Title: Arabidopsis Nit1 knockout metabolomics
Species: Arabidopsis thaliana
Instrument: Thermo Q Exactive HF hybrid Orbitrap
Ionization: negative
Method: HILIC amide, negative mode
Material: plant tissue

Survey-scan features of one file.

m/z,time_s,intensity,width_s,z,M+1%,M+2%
301.057,285,4.5e5,2,-,-,-
458.153,285,3.7e5,2,-,-,-
279.039,285,3.2e5,2,-,-,-
345.119,285,3.1e5,4,-,-,-
306.058,285,3.0e5,4,-,-,-
430.121,286,6.6e5,2,1,17,-
74.990,286,3.7e5,4,-,-,-
283.086,286,3.1e5,3,-,-,-
244.066,286,2.7e5,4,-,-,-
164.001,286,2.5e5,5,-,-,-
243.062,287,2.5e6,5,-,-,-
96.959,287,1.1e6,2,-,-,-
289.068,287,1.1e6,4,1,15,-
194.996,287,9.7e5,4,-,-,-
160.841,287,6.3e5,7,-,-,-
162.838,287,5.6e5,6,-,-,-
312.095,287,4.8e5,5,-,-,-
315.885,287,9.8e5,5,1,6,64
353.858,287,9.4e5,5,1,6,37
565.193,287,4.1e5,4,1,32,-
393.177,287,2.7e5,5,-,-,-
291.084,287,2.7e5,5,-,-,-
351.861,288,1.1e6,5,-,-,-
197.807,288,1.1e6,5,-,-,-
179.055,288,3.5e5,9,-,-,-
480.102,288,3.2e5,5,1,38,-
379.125,288,3.0e5,6,-,-,-
96.959,288,2.0e6,3,-,-,-
556.066,288,1.5e6,3,1,24,14
119.027,288,1.0e6,4,-,-,-
199.804,288,5.8e5,5,-,-,-
119.030,288,5.0e5,4,-,-,-
216.877,288,3.4e5,5,-,-,-
560.071,288,3.0e5,6,-,-,-
187.860,289,1.2e6,6,-,-,-
241.899,289,3.8e5,5,-,-,-
189.857,290,7.8e5,5,-,-,-
214.880,290,1.1e6,5,-,-,-
234.099,290,3.0e5,4,-,-,-
195.810,291,9.0e5,5,-,-,-
101.023,291,8.9e5,3,-,-,-
444.137,291,1.2e6,2,1,21,-
134.864,291,8.3e5,3,-,-,-
105.018,291,7.9e5,3,-,-,-
399.093,291,5.4e5,2,-,-,-
381.083,291,4.0e5,4,1,7,-
139.006,291,3.5e5,2,-,-,-
136.862,291,3.3e5,2,-,-,-
254.067,291,2.8e5,2,-,-,-
385.151,292,2.3e6,3,1,17,3
132.867,292,1.1e6,3,-,-,-
103.002,292,3.8e6,5,-,-,-
100.003,292,1.1e6,5,-,-,-
311.135,293,1.1e6,6,1,16,-
105.018,293,9.5e5,5,-,-,-
72.992,293,7.6e5,9,-,-,-
335.135,293,2.7e5,4,-,-,-
208.985,294,1.8e6,3,1,6,35
147.065,294,1.6e6,7,1,6,-
339.093,294,1.1e6,6,1,15,-
351.057,294,4.2e5,4,-,-,-
369.068,294,3.5e5,5,-,-,-
179.038,294,3.2e5,6,-,-,-
291.072,294,3.1e5,11,-,-,-
173.000,294,2.8e5,8,-,-,-
130.022,295,5.4e5,8,-,-,-
551.178,295,2.7e6,5,1,31,6
117.018,295,1.5e6,2,-,-,-
335.986,295,1.0e6,6,1,13,8
195.106,295,5.1e5,6,1,17,-
133.013,295,3.2e5,4,-,-,-
389.124,295,2.9e5,7,1,15,-
71.012,296,2.8e6,6,-,-,-
115.002,296,2.2e6,4,1,7,-
352.104,296,8.5e5,8,1,26,-
112.987,296,3.5e6,14,-,-,-
429.068,296,2.9e6,3,1,20,5
139.050,297,4.1e5,6,-,-,-
469.081,297,3.1e5,3,1,17,-
372.007,297,2.7e5,5,-,-,-
577.157,297,3.7e6,4,1,29,8
91.002,297,2.1e6,10,-,-,-
623.163,297,4.0e5,3,1,22,-
381.031,298,8.2e5,4,1,13,-
165.076,298,3.3e5,5,-,-,-
89.023,299,3.8e6,4,1,3,-
161.008,299,2.1e6,4,-,-,-
351.981,299,5.0e5,3,1,13,-
430.121,299,3.2e5,3,-,-,-
379.016,299,1.7e6,3,1,13,-
324.945,299,4.7e5,3,-,-,-
341.996,299,3.7e5,4,-,-,-
89.023,299,1.9e6,3,1,6,-
224.023,299,1.5e6,4,1,7,5
117.018,300,1.3e6,2,-,-,-
414.035,300,3.9e5,3,-,-,-
625.215,300,5.3e5,3,1,24,-
322.811,300,2.7e5,3,-,-,-
324.807,300,2.6e5,2,-,-,-
96.959,301,3.0e6,2,-,-,-
556.066,301,1.5e6,2,1,20,15
119.027,301,9.5e5,3,-,-,-
197.807,301,9.5e5,4,-,-,-
480.102,301,4.8e5,2,-,-,-
119.030,301,4.6e5,3,-,-,-
317.882,301,3.0e5,4,-,-,-
542.050,302,2.7e5,3,-,-,-
195.810,302,8.1e5,4,-,-,-
100.932,302,7.0e5,7,-,-,-
315.885,302,5.6e5,4,-,-,-
353.858,302,5.2e5,4,-,-,-
199.804,302,5.2e5,4,-,-,-
234.099,302,3.3e5,3,-,-,-
215.092,303,5.0e5,4,1,11,-
551.178,303,2.6e6,4,1,30,7
75.007,303,4.9e5,2,-,-,-
614.173,303,4.5e5,4,1,30,-
224.005,304,4.1e5,15,-,-,-
214.996,304,2.9e5,8,-,-,-
184.061,304,2.7e5,6,-,-,-
242.015,304,5.3e5,13,-,-,-
91.002,305,2.0e6,6,-,-,-
71.013,305,1.8e6,5,-,-,-
75.007,305,1.7e6,3,-,-,-
111.008,306,3.9e6,5,-,-,-
103.002,306,2.5e6,4,1,4,-
277.020,306,1.7e6,4,1,9,-
399.170,306,1.7e6,5,1,17,-
136.862,306,4.6e5,5,-,-,-
72.992,306,3.9e5,20,-,-,-
278.067,306,3.6e5,5,1,21,-
422.131,306,2.9e5,3,1,10,-
581.189,306,2.7e5,5,1,30,-
85.028,306,1.7e6,11,-,-,-
640.153,306,1.6e6,3,1,32,7
132.867,306,1.5e6,5,-,-,-
156.066,306,1.0e6,4,1,7,-
134.864,306,9.9e5,5,-,-,-
318.120,306,9.2e5,4,1,14,-
101.023,306,6.8e5,13,-,-,-
623.163,306,4.7e5,2,1,34,-
381.115,306,4.6e5,5,1,17,-
613.134,306,3.5e5,3,1,23,38
681.168,306,2.9e5,3,1,41,-
406.136,307,3.2e5,3,-,-,-
261.025,308,1.7e6,6,1,10,-
96.959,308,4.4e5,2,-,-,-
88.011,308,2.8e5,6,-,-,-
297.119,308,3.1e6,4,1,13,2
319.031,308,6.1e5,4,1,15,-
281.070,308,3.4e5,2,-,-,-
241.899,309,6.2e5,5,-,-,-
115.523,309,3.5e5,3,-,-,-
111.008,309,2.8e6,2,-,-,-
214.880,309,1.7e6,8,-,-,-
542.051,309,6.6e5,3,1,19,19
216.877,310,4.8e5,7,-,-,-
189.857,310,1.4e6,8,-,-,-
353.858,310,6.3e5,8,-,-,-
197.807,311,1.6e6,6,-,-,-
195.810,311,1.3e6,6,-,-,-
162.838,311,9.5e5,4,-,-,-
239.077,311,8.4e5,5,1,11,-
199.804,311,7.6e5,5,-,-,-
421.165,311,1.0e6,3,1,21,-
87.007,312,3.1e6,3,-,-,-
160.841,312,1.1e6,13,-,-,-
477.251,312,5.6e5,5,-,-,-
301.020,312,2.2e6,5,1,14,-
487.125,312,1.3e6,4,1,26,-
311.135,313,3.2e5,7,-,-,-
438.983,314,3.2e5,4,-,-,-
440.981,314,2.9e5,4,-,-,-
209.066,314,2.5e5,6,-,-,-
297.119,315,3.5e6,4,1,11,-
335.099,315,1.1e6,4,1,14,-
189.003,315,9.8e5,5,-,-,-
322.093,315,6.2e5,5,1,17,-
194.927,315,3.8e5,5,-,-,-
395.193,315,4.3e5,5,-,-,-
100.932,315,7.9e5,8,-,-,-
115.920,315,2.6e5,23,-,-,-
241.002,316,7.3e5,5,-,-,-
446.047,316,5.2e5,5,-,-,-
299.985,316,3.0e6,4,1,8,9
119.266,316,2.4e6,4,-,-,-
119.269,316,1.3e6,4,-,-,-
315.012,316,7.4e5,4,1,21,-
95.951,316,6.8e5,4,-,-,-
320.959,316,6.8e5,4,-,-,-
169.040,316,6.3e5,3,-,-,-
223.028,316,4.7e5,3,-,-,-
119.517,316,4.6e5,4,-,-,-
474.080,316,4.4e5,3,-,-,-
98.955,316,4.1e5,4,-,-,-
379.943,316,4.0e5,4,-,-,-
575.033,316,3.3e5,4,-,-,-
479.942,316,3.2e5,3,-,-,-
474.210,316,2.9e5,3,-,-,-
447.051,316,2.5e5,2,-,-,-
